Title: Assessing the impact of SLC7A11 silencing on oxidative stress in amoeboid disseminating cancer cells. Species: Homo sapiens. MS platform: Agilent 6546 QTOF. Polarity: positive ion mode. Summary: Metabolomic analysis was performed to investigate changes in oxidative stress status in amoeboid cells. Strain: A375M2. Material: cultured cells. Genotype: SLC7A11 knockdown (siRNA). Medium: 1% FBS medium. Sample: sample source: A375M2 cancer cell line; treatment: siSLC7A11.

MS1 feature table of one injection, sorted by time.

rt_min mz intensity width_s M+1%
9.23 780.882 5.0e3 16 -
9.23 605.898 4.9e3 14 -
9.23 472.163 4.8e3 5 -
9.24 265.102 2.2e4 13 -
9.24 544.993 2.1e4 15 20
9.24 329.108 1.8e4 7 27
9.24 407.954 1.7e4 15 -
9.24 100.027 1.6e4 15 -
9.24 351.090 1.0e4 6 -
9.24 732.014 7.1e3 15 34
9.24 253.540 6.9e3 13 -
9.24 364.980 6.0e3 16 -
9.24 281.985 5.7e3 12 -
9.24 386.976 4.6e3 12 -
9.24 241.083 4.5e3 12 -
9.26 396.895 1.6e4 18 -
9.26 287.083 1.0e4 14 28
9.26 668.047 9.7e3 12 -
9.26 681.169 8.9e3 7 33
9.26 120.080 8.3e3 5 -
9.26 491.098 8.0e3 13 -
9.26 150.075 7.3e3 14 -
9.26 719.981 7.1e3 15 -
9.26 560.959 6.4e3 17 -
9.26 593.864 6.3e3 19 -
9.26 742.929 5.9e3 15 -
9.26 224.905 5.6e3 16 -
9.26 846.208 5.6e3 5 -
9.26 303.060 5.5e3 13 -
9.26 381.941 5.1e3 16 -
9.26 373.946 4.9e3 15 -
9.26 557.895 4.7e3 16 -
9.26 120.996 4.6e3 14 -
9.26 715.943 4.5e3 12 -
9.28 571.883 1.2e4 17 16
9.28 342.998 9.3e3 15 -
9.28 654.768 7.0e3 14 -
9.28 101.011 6.4e3 13 -
9.28 725.997 6.3e3 15 -
9.28 609.830 6.3e3 17 -
